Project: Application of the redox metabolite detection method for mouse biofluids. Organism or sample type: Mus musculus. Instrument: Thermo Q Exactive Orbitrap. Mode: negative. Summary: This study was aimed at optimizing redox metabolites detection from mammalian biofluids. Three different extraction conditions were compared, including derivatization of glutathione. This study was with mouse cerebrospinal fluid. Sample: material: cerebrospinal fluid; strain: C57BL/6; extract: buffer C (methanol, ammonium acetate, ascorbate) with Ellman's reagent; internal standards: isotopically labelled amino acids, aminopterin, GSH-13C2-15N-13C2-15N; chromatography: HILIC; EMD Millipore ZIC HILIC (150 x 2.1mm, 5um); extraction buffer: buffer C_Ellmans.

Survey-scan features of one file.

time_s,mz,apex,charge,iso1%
495,94.981,2.6e6,-,-
495,257.981,1.3e6,1,14
501,94.981,2.9e6,-,-
501,190.036,2.6e6,1,6
507,306.986,1.7e6,1,12
509,174.041,5.6e6,1,6
510,169.015,1.1e6,-,-
516,153.997,5.0e6,1,6
518,394.966,6.0e7,1,17
518,306.986,4.8e6,1,13
518,257.982,3.8e6,1,13
518,790.943,3.0e6,1,35
524,147.030,3.6e6,-,-
524,383.987,2.1e6,1,16
524,439.150,2.0e6,1,21
525,165.041,6.3e6,1,5
525,129.020,4.3e6,-,-
525,94.981,3.0e6,-,-
525,101.025,1.6e6,-,-
530,396.962,1.5e6,-,-
530,87.009,1.3e6,-,-
531,101.025,1.9e6,-,-
531,119.035,1.3e6,-,-
533,367.054,7.3e6,1,14
533,94.981,3.2e6,-,-
533,89.025,1.2e6,-,-
535,375.039,3.3e6,1,13
536,394.967,1.7e7,-,-
536,87.009,4.0e6,-,-
537,374.043,1.5e6,-,-
540,359.043,2.1e7,1,13
540,358.047,5.9e6,-,-
540,175.016,2.9e6,-,-
540,385.064,1.3e6,-,-
542,175.017,8.3e6,-,-
542,174.018,5.1e6,-,-
543,394.966,3.3e8,1,16
543,257.982,2.7e7,1,13
543,306.986,2.7e7,1,10
543,153.997,1.8e7,-,-
543,570.999,7.3e6,1,22
543,426.938,3.6e6,1,11
543,229.987,2.8e6,-,-
543,260.993,2.2e6,1,10
543,276.988,1.4e6,-,-
546,175.033,1.1e7,-,-
546,175.017,1.1e7,-,-
546,87.009,8.3e6,1,4
546,113.025,3.8e6,-,-
546,94.981,2.9e6,-,-
546,175.037,2.4e6,-,-
546,71.014,1.8e6,-,-
546,175.051,1.5e6,-,-
547,175.031,7.3e6,-,-
547,175.088,1.6e6,-,-
550,175.025,1.7e9,1,7
550,394.966,1.1e8,1,16
550,115.004,5.6e7,1,4
550,351.058,3.5e7,1,14
550,306.986,8.2e6,1,11
550,257.981,4.8e6,1,11
550,570.998,4.1e6,1,22
550,426.938,1.6e6,-,-
550,253.002,1.2e6,-,-
550,375.003,1.1e6,-,-
550,99.009,1.1e6,-,-
552,127.004,3.2e6,-,-
552,111.009,1.3e6,-,-
553,373.040,6.2e6,-,-
553,175.018,8.4e6,-,-
558,394.966,1.3e8,1,15
558,306.986,1.1e7,1,12
558,257.982,9.8e6,1,17
558,570.998,3.3e6,1,21
558,426.937,1.6e6,1,16
558,152.989,1.5e6,-,-
558,169.992,1.4e6,-,-
559,145.062,3.3e6,1,7
559,406.009,1.8e6,-,-
565,129.019,3.1e6,-,-
565,277.944,2.4e6,1,8
565,375.038,2.0e6,1,14
567,394.966,1.1e8,1,16
567,306.986,8.1e6,1,12
567,257.982,6.0e6,1,11
567,790.942,2.8e6,-,-
567,570.998,2.3e6,1,24
567,426.938,1.4e6,1,21
567,169.992,1.3e6,-,-
573,257.982,2.3e6,1,12
574,394.966,4.1e7,1,16
574,306.986,3.2e6,1,12
574,94.981,3.0e6,-,-
582,394.967,2.5e8,1,18
582,257.982,2.8e7,1,12
582,306.987,2.4e7,1,13
582,153.998,2.0e7,1,5
582,790.945,1.2e7,1,35
582,169.993,3.9e6,-,-
582,138.987,3.5e6,-,-
582,152.989,3.2e6,1,3
582,229.987,2.5e6,-,-
582,426.939,2.1e6,1,16
582,260.994,2.0e6,1,12
582,276.988,1.5e6,-,-
582,321.986,1.4e6,-,-
582,350.977,1.3e6,-,-
582,571.000,1.1e6,1,15
589,394.966,9.0e7,1,16
589,306.986,7.2e6,1,11
589,257.982,5.1e6,1,12
589,790.942,2.5e6,1,33
589,426.938,1.5e6,1,15
592,111.009,1.2e6,-,-
594,87.009,1.8e6,-,-
595,129.020,5.1e6,-,-
596,570.999,1.2e6,1,23
597,394.966,2.7e8,1,16
597,257.982,3.0e7,1,14
597,306.986,2.5e7,1,13
597,153.997,2.2e7,1,6
597,790.943,1.4e7,1,30
597,197.987,1.3e7,-,-
597,169.992,4.3e6,-,-
597,138.986,4.2e6,-,-
597,152.989,4.2e6,1,2
597,229.987,3.0e6,-,-
597,260.993,2.2e6,1,11
597,426.938,1.9e6,1,18
597,321.985,1.5e6,1,9
597,350.976,1.4e6,1,16
597,375.038,1.4e6,1,14
597,276.988,1.3e6,-,-
597,110.991,1.2e6,-,-
598,191.020,1.5e7,-,-
598,87.009,3.2e6,-,-
598,426.956,2.1e6,1,18
599,578.961,2.5e6,-,-
606,99.009,1.6e6,-,-
606,368.010,1.3e6,1,16
609,394.967,3.1e7,1,15
609,306.987,2.6e6,-,-
609,375.040,1.2e6,1,15
610,147.030,1.7e7,1,6
610,129.020,1.3e7,-,-
610,409.045,5.1e6,1,15
610,209.031,5.0e6,1,6
610,87.009,4.8e6,1,3
610,391.034,3.7e6,1,13
610,165.041,1.9e6,1,5
610,192.024,1.6e6,-,-
610,427.055,1.6e6,1,14
610,245.972,1.6e6,1,11
610,257.983,1.5e6,-,-
610,408.049,1.2e6,-,-
612,401.059,1.9e6,1,15
612,383.048,1.7e6,1,14
613,99.009,1.6e6,1,6
615,191.020,2.2e7,-,-
615,111.009,2.4e6,-,-
615,101.025,1.4e6,-,-
615,145.015,1.4e6,-,-
616,367.053,4.3e6,1,14
616,375.039,1.9e6,1,13
616,385.064,1.7e6,1,14
616,426.938,1.4e6,1,19
617,394.966,7.0e7,1,16
617,175.025,3.4e7,-,-
617,153.997,6.5e6,-,-
617,306.986,5.6e6,1,13
617,257.982,3.2e6,1,13
617,790.943,1.9e6,1,29
630,394.967,3.6e7,1,16
630,306.987,2.7e6,1,13
630,257.983,1.5e6,1,12
639,394.967,2.9e7,1,16
639,306.986,2.2e6,1,12
645,394.968,8.6e7,1,16
645,153.998,8.0e6,-,-
645,306.987,7.5e6,1,12
645,257.983,5.4e6,1,12
645,790.947,3.0e6,1,38
645,169.993,1.2e6,-,-
645,426.940,1.2e6,1,16
653,423.024,1.9e6,1,14
654,135.030,1.4e7,-,-
654,207.015,3.4e6,1,7
654,94.981,2.8e6,-,-
659,332.064,2.7e6,1,13
659,578.962,1.9e6,1,25
664,394.967,2.8e7,1,17
664,306.986,2.2e6,1,11
670,94.981,2.6e6,-,-
686,394.967,1.8e7,1,16
686,306.987,1.4e6,1,11
689,94.981,2.5e6,-,-
696,88.988,5.0e6,-,-
702,288.950,1.1e6,-,-
711,138.971,1.5e6,1,2
713,96.960,1.3e6,-,-
